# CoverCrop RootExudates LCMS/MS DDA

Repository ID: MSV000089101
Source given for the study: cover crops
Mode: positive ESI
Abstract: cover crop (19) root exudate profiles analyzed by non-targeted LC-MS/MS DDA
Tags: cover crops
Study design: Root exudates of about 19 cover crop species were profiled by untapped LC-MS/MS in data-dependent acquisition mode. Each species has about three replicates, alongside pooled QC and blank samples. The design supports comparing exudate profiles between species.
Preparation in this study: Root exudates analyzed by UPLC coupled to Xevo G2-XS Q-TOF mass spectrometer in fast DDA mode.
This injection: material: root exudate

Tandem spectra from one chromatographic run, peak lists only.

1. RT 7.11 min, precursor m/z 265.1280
235.113 999
250.134 817
221.100 344
236.115 170
149.025 169
251.135 169
250.152 114
217.104 112
232.121 109
236.144 102
221.135 100
222.126 94
223.139 90
207.125 88
207.113 87
249.124 84
209.095 79
232.132 76
193.104 73
196.128 65
222.147 61
223.120 59
222.099 59
221.148 59
247.146 57
195.119 56
93.068 56
209.140 56
209.124 56
121.028 53
194.112 52
153.051 51
205.105 50
208.113 50
81.070 49
217.098 47

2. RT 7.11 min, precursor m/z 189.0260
115.053 999
128.062 606
105.070 588
115.061 549
103.057 189
77.038 181
171.049 161
116.057 154
79.055 146
117.069 142
91.054 131
171.081 128
143.086 113
127.059 112
119.086 109
161.059 105
145.067 101
161.071 97
143.045 69
187.053 61
133.062 60
129.076 60
131.055 60
80.064 51
127.049 49
78.050 44
91.047 44
143.052 41
133.106 40
118.078 39
118.052 38
116.076 35
138.016 33
108.078 32
116.068 29
171.090 28

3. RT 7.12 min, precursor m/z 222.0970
207.105 999
206.102 428
208.117 310
193.104 267
179.089 223
165.074 132
206.091 129
192.088 128
121.072 126
79.057 122
129.043 113
180.083 104
190.082 104
141.075 104
207.075 101
121.104 98
208.085 96
91.058 95
129.069 86
195.108 83
97.070 69
189.076 68
205.098 65
166.075 65
167.074 65
178.076 62
181.101 62
220.121 60
176.136 59
190.999 59
55.951 42
118.035 42
105.071 39
171.082 38
127.050 36
131.049 36

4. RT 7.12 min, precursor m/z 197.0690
140.028 999
154.080 353
182.079 349
140.038 292
183.085 226
182.122 224
141.038 220
153.070 206
179.083 185
111.035 156
181.067 152
141.068 139
142.045 138
154.071 127
115.054 109
181.076 109
155.085 108
152.061 106
101.004 101
111.027 101
178.076 98
101.015 88
151.052 88
180.081 86
112.033 83
79.059 83
169.106 83
167.073 80
179.093 75
113.044 72
129.069 65
128.058 58
167.089 58
147.049 55
67.020 51
104.066 51

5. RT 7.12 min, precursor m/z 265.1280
235.113 999
250.137 767
236.117 228
251.140 145
217.103 134
232.129 119
221.099 108
149.024 99
206.110 82
220.123 68
223.114 62
207.122 60
222.133 55
237.126 51
236.128 49
209.112 48
220.092 47
195.116 45
119.090 45
209.103 43
222.146 42
223.144 40
193.099 39
222.109 39
149.031 38
249.122 36
107.089 36
247.158 36
208.125 35
145.068 34
223.128 34
249.131 34
153.051 31
155.088 31
231.119 30
222.098 29

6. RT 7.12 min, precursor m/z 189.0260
115.054 999
128.062 466
105.071 455
161.062 397
143.049 227
171.082 227
103.059 178
103.053 176
91.053 167
127.058 143
171.042 120
171.052 119
79.054 107
128.073 96
106.079 79
133.069 71
117.076 65
77.037 61
116.059 58
187.057 53
143.086 51
117.067 46
163.052 44
164.056 43
172.040 43
91.060 42
172.081 41
133.061 37
174.106 37
143.098 35
147.080 35
156.060 33
118.043 32
159.092 31
151.054 29
133.077 28

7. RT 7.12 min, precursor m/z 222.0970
207.103 999
206.103 401
165.070 325
179.089 321
207.116 316
208.117 231
179.080 211
208.088 197
167.086 191
193.095 179
191.079 170
207.087 150
179.099 144
180.076 130
165.081 124
192.088 122
194.103 112
99.022 106
180.088 104
152.064 91
195.083 89
147.009 83
149.097 81
119.086 79
103.052 73
91.066 69
161.092 65
114.058 59
79.062 55
122.113 53
191.001 53
195.117 53
206.160 53
220.076 53
165.134 51
180.053 51

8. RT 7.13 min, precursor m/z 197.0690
154.079 999
153.073 686
140.031 664
183.083 592
141.073 368
182.069 305
181.064 259
169.105 243
182.081 232
115.052 227
183.089 219
155.080 211
127.028 169
152.059 163
152.067 163
182.109 158
153.062 156
169.062 150
167.084 147
129.075 133
178.076 133
154.089 128
165.078 122
65.043 110
99.999 110
170.106 110
155.093 101
111.025 97
128.055 88
141.062 85
179.091 80
166.091 79
168.050 79
180.073 79
167.090 75
179.081 75

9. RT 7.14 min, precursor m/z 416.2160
159.117 999
152.032 880
170.048 718
229.192 622
152.041 585
210.117 483
135.047 440
375.209 423
105.070 407
220.108 387
227.176 376
138.052 370
119.087 360
225.166 354
173.130 339
166.087 321
398.238 318
370.246 300
190.090 294
210.109 291
84.043 281
156.065 255
326.209 255
157.100 251
238.167 250
255.128 248
100.114 245
282.151 238
213.155 236
265.144 235
280.134 235
239.178 232
279.177 229
171.127 228
238.150 225
173.138 221

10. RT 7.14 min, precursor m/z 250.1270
235.134 999
235.146 521
235.120 489
236.120 381
222.128 356
235.109 355
236.141 311
221.093 229
221.105 185
204.082 184
220.118 181
220.087 135
194.101 102
164.148 98
136.109 98
218.113 97
192.097 91
208.112 87
208.086 75
209.110 71
250.130 68
207.124 67
234.131 65
111.091 63
107.088 62
79.062 61
207.074 61
159.127 58
221.137 55
221.064 53
234.142 52
220.133 51
217.101 50
205.080 48
207.103 48
236.085 48

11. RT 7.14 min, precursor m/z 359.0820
319.131 999
163.076 262
304.110 244
105.034 232
164.078 42
315.231 42
218.105 32
106.041 25
123.089 18
189.058 17
179.077 16
292.104 16
172.044 15
319.100 13
121.102 12
123.118 12
278.208 12
239.112 12
307.124 12
142.087 12
201.090 12
77.038 11
229.118 11
233.066 11
299.203 11
345.217 11
319.182 10

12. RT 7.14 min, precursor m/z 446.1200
207.065 999
149.027 788
149.020 419
263.092 407
353.064 314
207.075 283
189.055 265
297.039 252
205.051 228
411.112 210
355.081 208
369.107 127
311.057 87
369.093 85
208.070 82
189.067 75
347.153 73
355.093 68
354.069 67
264.093 64
264.112 59
312.058 57
365.175 50
100.117 50
240.243 46
346.194 45
356.087 44
435.220 41
369.118 36
190.089 36
206.052 36
180.034 34
345.667 32
419.235 31
150.022 30
265.125 28

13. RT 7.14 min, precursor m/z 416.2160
152.035 999
170.050 838
159.117 755
138.057 682
173.136 588
286.150 561
100.114 527
187.158 519
157.105 382
210.112 358
336.209 357
166.083 349
239.183 347
201.161 344
313.168 339
161.135 337
227.183 322
135.129 321
173.126 313
255.181 309
171.044 304
237.170 304
105.074 300
150.088 279
190.084 278
254.117 266
135.050 264
187.147 255
237.159 250
354.199 244
84.047 236
275.196 236
241.201 232
129.067 223
140.074 223
147.118 223

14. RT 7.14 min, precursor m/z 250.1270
235.139 999
235.112 639
236.118 413
235.127 401
221.128 363
236.142 212
222.135 180
221.095 160
204.078 128
222.120 112
235.161 109
193.104 104
205.085 90
220.127 77
105.070 73
195.086 69
223.114 68
208.122 67
221.111 64
206.195 64
107.084 60
181.101 59
157.071 57
220.088 56
179.090 54
220.103 54
220.111 53
234.142 53
107.092 50
133.019 50
167.090 48
207.123 48
233.113 48
207.090 45
143.081 44
168.139 44

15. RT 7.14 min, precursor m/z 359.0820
319.132 999
304.109 150
163.076 115
105.035 94

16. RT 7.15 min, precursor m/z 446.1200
149.025 999
207.072 494
263.093 463
353.071 441
205.049 372
207.060 325
297.041 264
411.117 237
189.052 218
365.162 189
355.069 179
297.053 171
411.103 166
189.061 156
355.080 146
364.160 126
365.177 114
347.150 108
355.101 107
369.093 97
356.087 91
205.062 89
208.075 89
369.106 76
214.145 75
406.219 75
297.029 75
380.163 73
233.077 70
206.054 66
324.233 65
387.143 61
155.129 60
132.137 59
264.091 57
100.113 55

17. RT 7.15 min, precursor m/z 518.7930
121.065 999
133.083 539
121.073 522
197.051 254
165.091 252
177.122 250
351.161 246
367.166 246
207.060 228
87.046 219
135.102 219
315.119 215
479.082 215
296.211 206
394.079 202
279.175 197
297.206 197
102.065 193
193.121 184
91.061 180
149.025 180
209.120 180
133.091 176
321.101 175
196.145 171
461.291 171
461.263 167
479.064 164
102.072 154
321.190 154
356.253 149
148.095 145
173.068 145
89.062 140
252.088 140
501.295 140

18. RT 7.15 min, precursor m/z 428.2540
283.169 999
149.023 637
387.161 620
100.117 277
207.066 275
100.111 219
239.186 132
326.666 122
287.175 119
353.228 119
307.249 118
388.173 109
263.098 108
189.095 106
387.131 103
205.052 98
297.034 93
284.171 88
109.111 83
205.060 77
411.255 74
353.068 67
208.075 64
393.283 64
190.139 62
351.151 62
182.069 59
388.158 59
300.105 49
232.177 48
279.155 45
205.042 43
201.103 43
211.156 41
288.090 40
185.096 39

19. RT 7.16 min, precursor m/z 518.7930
121.065 999
269.170 481
471.380 447
305.103 424
501.715 418
133.083 416
125.007 389
344.217 326
197.033 304
459.156 304
285.015 298
502.233 281
462.270 263
193.776 246
161.068 241
325.255 241
93.072 238
220.183 229
306.127 229
177.108 212
193.036 206
317.147 206
402.237 200
277.151 195
414.165 183
475.102 183
100.117 178
133.107 172
135.084 172
155.103 172
211.118 172
211.148 172
345.134 172
345.189 172
365.143 172
374.741 172

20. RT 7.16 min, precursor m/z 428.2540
387.159 999
283.171 987
100.116 444
149.025 381
283.180 337
100.109 280
387.180 280
411.243 213
388.163 199
290.097 182
387.137 163
153.100 159
388.121 139
100.123 135
255.184 124
284.171 113
152.082 103
129.128 98
385.275 98
336.198 88
383.286 86
353.065 84
289.056 82
384.299 80
67.053 77
85.102 77
95.087 77
173.088 77
225.213 77
311.063 75
83.082 73
207.079 71
372.224 71
411.320 71
86.096 63
209.104 63

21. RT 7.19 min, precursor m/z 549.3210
121.064 999
133.087 927
165.088 411
89.059 364
177.114 274
121.074 236
102.073 223
165.096 203
155.100 195
209.116 180
131.077 130
124.080 130
549.329 129
58.047 127
272.255 124
166.093 117
414.127 108
102.065 104
219.129 89
415.139 88
122.066 85
90.062 71
89.066 69
135.086 67
207.067 67
135.111 66
281.220 63
243.780 62
177.125 62
444.205 61
146.090 60
80.053 58
210.131 58
149.030 57
209.109 57
87.041 56

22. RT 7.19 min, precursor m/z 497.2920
218.118 999
218.128 191
219.120 148
280.210 61

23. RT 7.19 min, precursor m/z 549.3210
121.065 999
133.086 864
165.092 609
177.111 307
89.059 237
209.116 185
147.080 120
122.071 92
131.069 87
111.076 70
102.071 67
77.040 67
155.100 67
80.058 65
265.164 65
124.078 63
193.121 58
221.144 45
87.048 44
178.117 43
149.096 42
173.093 42
253.147 42
295.186 41
414.124 39
272.266 39
105.063 38
134.089 38
102.064 37
221.136 37
168.112 36
208.069 36
199.120 35
504.291 34
91.057 32
166.094 31

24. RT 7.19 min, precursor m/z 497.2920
218.119 999
219.120 83

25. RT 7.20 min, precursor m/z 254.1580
214.255 999
222.146 176
224.147 154
207.119 147
237.169 85
193.106 84
184.108 76
252.179 76
197.124 75
97.070 61
182.102 61
171.085 59
209.141 51
211.144 50
145.111 48
146.057 43
237.159 42
181.099 40
192.106 39
199.113 38
180.093 37
210.130 37
238.165 37
175.082 36
196.114 35
225.147 35
212.115 35
195.117 34
227.105 34
169.098 33
177.049 33
133.064 32
171.115 32
193.096 32
170.103 31
222.105 31

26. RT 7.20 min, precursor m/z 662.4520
117.093 999
175.137 473
133.093 440
133.086 438
233.179 320
117.087 264
239.153 249
355.236 180
381.194 178
296.181 175
279.186 145
644.366 139
645.428 137
645.455 137
327.180 126
615.609 117
341.136 115
176.135 112
434.247 112
627.064 112
207.082 109
321.136 109
613.706 104
379.179 101
356.091 98
453.303 98
537.243 96
545.959 93
234.179 90
207.065 87
631.400 87
644.460 85
339.046 82
279.137 79
337.230 79
115.075 74

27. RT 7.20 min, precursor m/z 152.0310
124.966 999
126.054 910
150.047 910
98.966 735
150.057 391
93.063 315
69.990 271
58.063 262
102.048 236
78.054 175
142.012 175
106.060 157
127.057 157

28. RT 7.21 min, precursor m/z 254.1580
214.253 999
184.114 212
193.099 173
175.079 168
226.068 162
185.123 151
222.138 143
222.148 116
222.104 114
224.154 97
157.099 96
210.128 89
211.134 85
224.144 85
171.113 83
181.105 80
183.077 73
119.084 72
211.145 72
183.132 68
207.114 68
211.157 68
225.089 67
145.105 65
156.096 64
157.066 64
196.122 62
239.108 62
145.097 61
237.127 61
195.112 58
199.151 58
155.085 55
189.095 54
86.063 51
197.114 51

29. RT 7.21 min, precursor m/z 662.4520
117.089 999
175.136 465
291.219 282
233.171 273
133.090 232
355.234 227
601.337 177
118.093 170
239.154 163
259.987 163
599.336 163
489.773 154
537.200 151
316.217 136
279.175 134
321.121 131
133.084 128
239.137 128
232.113 122
392.786 116
617.420 113
297.177 110
635.328 102
265.117 96
319.184 96
328.104 96
486.390 96
539.131 96
459.708 93
292.238 87
339.167 87
471.324 81
280.211 78
381.163 78
587.169 78
617.739 78

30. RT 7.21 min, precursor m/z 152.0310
126.047 999
150.054 611
58.068 592
69.992 537
115.065 537
70.997 453
124.969 407
127.054 370
98.967 315
102.048 305
79.054 278
58.064 246
67.056 240
63.023 222
94.078 185
100.956 185
126.956 185
57.935 176
116.963 176
132.827 167
147.985 167
150.045 167

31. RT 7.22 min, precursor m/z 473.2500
201.113 999
111.046 197
401.219 189
255.159 182
129.054 153
273.170 95
111.052 82
112.050 68
183.105 67
255.169 63
206.096 53
301.165 42
165.089 40
456.297 40
402.225 40
119.078 38
202.119 38
202.110 35
101.064 34
183.112 34
280.181 34
274.185 31
183.094 29
189.019 28
368.242 28
361.116 27
331.246 27
345.224 26
274.172 24
196.144 24
197.132 23
310.176 23
127.111 22
298.183 22
151.042 21
177.094 21

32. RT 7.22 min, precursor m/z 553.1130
229.051 999
435.105 392
149.022 340
208.080 312
413.121 309
171.010 309
395.075 290
207.067 263
140.113 260
413.138 227
346.183 226
453.112 195
177.111 192
133.088 190
175.111 185
179.106 185
135.089 179
509.291 173
83.058 167
149.057 155
135.078 151
357.070 148
97.106 142
323.181 142
342.247 142
387.107 142
461.386 139
159.068 136
277.135 136
430.332 133
483.314 133
180.117 127
339.193 127
347.082 127
460.262 127
497.282 127

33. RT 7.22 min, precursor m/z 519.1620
447.295 999
323.151 910
149.026 477
283.179 434
229.150 423
237.073 423
278.053 348
341.194 289
335.264 268
403.089 252
305.105 236
266.210 225
459.292 225
343.137 220
478.272 220
341.159 198
241.121 193
282.164 193
327.102 193
501.147 187
419.093 182
145.063 171
433.130 171
133.089 166
89.066 161
153.018 161
418.088 161
433.172 161
471.286 161
386.261 155
403.113 155
501.284 150
229.048 145
329.191 145
406.214 145
461.142 145

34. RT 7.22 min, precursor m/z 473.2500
201.118 999
111.045 564
201.110 476
129.057 232
401.237 222
401.217 221
183.107 211
255.159 156
273.171 142
207.064 123
331.679 111
402.235 99
432.168 84
361.093 84
129.048 83
83.050 75
149.028 75
193.055 67
433.181 63
184.105 57
165.100 56
101.067 55
437.260 55
93.074 52
130.057 52
201.084 52
267.126 52
101.059 52
255.171 51
391.182 51
455.283 51
202.128 50
67.056 49
109.101 49
283.174 49
329.172 46

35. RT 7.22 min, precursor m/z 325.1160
263.146 999
175.072 734
220.131 675
265.120 610
233.095 574
235.144 574
245.134 574
266.102 574
237.141 546
251.140 546
180.085 499
281.153 490
285.120 463
254.109 453
235.114 447
193.085 444
200.046 444
147.083 426
149.103 426
279.158 416
255.138 407
209.121 379
264.149 356
196.139 351
246.123 351
95.089 342
173.139 342
201.095 342
240.079 342
267.104 342
272.116 342
200.081 333
205.093 333
195.088 324
246.133 324
239.144 315

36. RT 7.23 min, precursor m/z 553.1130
229.047 999
395.073 400
550.347 222
133.091 217
207.069 188
513.274 188
535.275 188
453.116 184
454.130 173
237.141 164
56.054 144
469.080 137
510.333 137
149.022 132
169.105 128
211.112 117
396.084 108
512.271 105
312.155 101
435.092 101
238.084 96
149.064 90
177.111 90
208.076 88
326.004 88
217.109 85
275.155 81
513.242 81
353.122 79
473.173 79
135.086 76
435.746 76
535.244 76
394.202 74
465.259 74
216.100 72

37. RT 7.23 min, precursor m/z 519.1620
323.149 999
447.311 902
229.044 642
149.020 408
197.039 395
434.169 375
502.241 342
222.124 336
324.159 323
305.105 310
238.216 290
345.132 290
391.199 283
476.258 283
403.241 277
438.131 270
345.184 263
180.902 257
447.273 250
427.182 244
313.179 237
483.312 237
117.073 231
412.227 224
477.224 224
121.097 217
266.700 217
324.147 217
438.292 217
242.111 211
342.131 211
216.139 204
268.158 204
405.201 204
505.221 198
409.185 191

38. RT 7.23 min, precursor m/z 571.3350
121.064 999
165.091 805
89.059 780
133.089 735
121.071 657
133.082 339
155.097 277
89.063 262
133.095 248
87.048 229
177.110 211
175.104 187
199.124 183
103.054 167
124.093 155
175.093 152
209.115 152
211.138 142
149.021 126
147.074 117
571.335 111
219.120 107
209.125 105
103.072 104
102.068 102
171.099 102
490.257 100
539.266 98
124.083 96
149.093 91
245.057 91
235.135 89
299.204 85
529.890 85
147.085 81
357.058 80

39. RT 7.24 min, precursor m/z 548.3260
548.334 999
405.282 138
434.312 134
377.280 101
530.212 72
99.047 66
279.189 66
509.277 66
447.176 64
540.266 62
451.083 57
314.150 56
320.203 56
222.072 49
526.302 48
169.099 45
236.091 45
275.983 45
531.217 45
226.135 42
477.317 41
433.285 40
377.066 38
194.125 37
254.206 37
448.245 37
173.097 36
196.111 36
281.154 36
423.168 34
467.160 34
503.180 34
517.285 34
315.002 33
429.062 33
509.312 33

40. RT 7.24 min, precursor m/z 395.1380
354.176 999
378.283 286
355.188 260
353.181 85
213.131 84
253.199 77
355.156 74
336.158 66
354.200 65
69.073 59
377.245 56
282.237 51
313.198 47
133.102 46
205.129 45
228.189 45
215.115 43
335.181 42
202.108 41
367.149 40
354.228 38
282.253 37
105.034 37
312.193 36
353.164 36
336.171 34
109.075 33
185.137 32
125.110 31
156.064 29
260.138 28
368.211 28
116.101 28
151.150 28
283.210 28
164.000 27
